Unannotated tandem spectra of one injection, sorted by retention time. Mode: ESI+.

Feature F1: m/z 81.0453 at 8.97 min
53.9985=4, 54.0346=100, 75.9713=4, 79.0550=6, 81.0453=92

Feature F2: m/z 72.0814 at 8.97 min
55.0185=2, 55.0549=36, 57.0580=7, 63.3167=1, 72.0813=100

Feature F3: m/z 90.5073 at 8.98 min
64.3001=5, 69.5246=83, 72.0813=100

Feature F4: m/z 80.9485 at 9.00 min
50.9394=4, 54.0346=100, 63.9607=4, 79.0548=4, 80.9484=27

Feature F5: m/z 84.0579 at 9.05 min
56.0502=41, 57.0535=42, 84.0560=100

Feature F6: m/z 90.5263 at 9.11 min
51.8488=5, 69.6754=40, 69.6794=21, 72.0814=100

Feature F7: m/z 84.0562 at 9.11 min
54.9347=2, 56.0502=47, 57.0535=56, 73.0480=2, 84.0561=100

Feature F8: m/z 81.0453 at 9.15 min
53.0281=2, 53.9982=2, 54.0346=100, 79.0547=2, 81.0452=64

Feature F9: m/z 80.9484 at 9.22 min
54.0345=100, 80.9482=26

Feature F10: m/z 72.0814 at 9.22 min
52.7119=1, 54.0343=1, 55.0185=2, 55.0549=32, 57.0580=11, 72.0813=100

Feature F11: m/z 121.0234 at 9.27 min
81.0451=100, 91.0921=5, 93.0451=9

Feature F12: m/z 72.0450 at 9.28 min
53.0393=4, 54.0346=4, 55.0185=5, 55.0550=100, 56.0501=8, 57.0580=31, 58.0415=2, 72.0449=59

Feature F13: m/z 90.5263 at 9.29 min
72.0451=9, 72.0813=100, 76.0953=6

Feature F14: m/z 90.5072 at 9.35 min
71.8924=7, 72.0450=6, 72.0813=100, 83.9777=5

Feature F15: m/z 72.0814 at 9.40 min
53.0392=1, 54.0346=1, 55.0187=3, 55.0550=33, 56.0502=1, 57.0580=11, 70.0659=1, 72.0813=100

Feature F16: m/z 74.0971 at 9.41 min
56.0502=19, 57.0342=2, 57.0706=2, 74.0970=100

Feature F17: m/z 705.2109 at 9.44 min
73.0473=44, 91.0578=100, 114.0737=35, 167.0547=18, 225.0430=30, 226.0434=16, 227.0409=14, 287.0079=13, 299.0620=14, 300.0627=18, 355.0696=17, 356.0712=23, 357.0667=22, 358.0672=19, 361.0251=13, 372.1028=12, 431.0885=15, 432.0878=17

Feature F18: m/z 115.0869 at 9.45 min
56.0501=45, 59.0373=44, 59.0613=4, 63.8981=4, 67.0298=5, 69.0706=4, 70.0658=8, 72.0814=23, 73.0766=100, 82.0530=17, 95.0613=4, 97.0766=9, 98.0605=8, 115.0873=13

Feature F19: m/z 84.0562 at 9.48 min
56.0502=57, 57.0535=100, 67.0548=1, 84.0562=63

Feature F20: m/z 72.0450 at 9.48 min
53.0394=2, 54.0345=4, 55.0185=10, 55.0549=100, 56.0501=8, 57.0580=30, 69.4840=14, 69.4882=8, 70.0660=2, 72.0450=48

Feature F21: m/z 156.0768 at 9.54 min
56.0501=7, 58.0658=20, 59.0611=6, 69.0453=33, 70.0656=4, 72.0813=6, 97.0765=7, 98.0478=14, 98.0966=4, 101.0882=4, 110.0715=100, 112.0874=7, 114.0664=17, 139.0740=6, 139.1237=4, 156.0806=80

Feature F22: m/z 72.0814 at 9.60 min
53.0392=1, 54.0346=1, 55.0185=2, 55.0549=29, 56.0501=2, 57.0579=10, 70.0656=1, 72.0813=100

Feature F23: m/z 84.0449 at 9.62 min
56.0502=57, 57.0535=100, 67.0297=1, 84.0449=88

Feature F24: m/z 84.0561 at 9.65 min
56.0502=53, 57.0535=100, 67.0297=3, 67.0548=1, 84.0562=54

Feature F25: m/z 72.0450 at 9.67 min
53.0392=6, 54.0345=7, 55.0186=8, 55.0549=100, 56.0502=9, 57.0580=34, 70.0658=5, 72.0449=59

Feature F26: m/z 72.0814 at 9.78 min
53.0392=1, 54.0346=1, 55.0185=3, 55.0549=29, 56.0501=1, 57.0580=10, 70.0657=1, 72.0813=100

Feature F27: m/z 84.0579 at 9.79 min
56.0502=57, 57.0535=100, 67.0296=1, 84.0562=58

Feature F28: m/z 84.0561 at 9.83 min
56.0502=56, 57.0535=100, 67.0297=3, 67.0548=2, 84.0563=59

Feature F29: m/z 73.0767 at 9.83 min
55.6157=1, 56.0502=58, 56.0582=9, 58.0613=2, 59.6393=1, 68.9489=1, 70.3681=1, 70.8961=1, 71.1525=2, 73.0765=100

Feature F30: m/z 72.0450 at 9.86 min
53.0392=4, 54.0345=5, 55.0186=12, 55.0549=100, 56.0502=6, 57.0580=41, 70.0657=5, 72.0449=50

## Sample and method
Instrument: Q Exactive Plus
Study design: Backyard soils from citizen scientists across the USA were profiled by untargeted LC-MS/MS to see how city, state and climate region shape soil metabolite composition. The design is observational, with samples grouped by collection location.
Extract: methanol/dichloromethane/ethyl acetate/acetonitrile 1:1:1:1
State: PA
Material: backyard soil
Method: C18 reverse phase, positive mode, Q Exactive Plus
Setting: city: Gilbertsville
Project: Universtiy of Oklahoma USA soils 2019
Tags: soil, citizen science
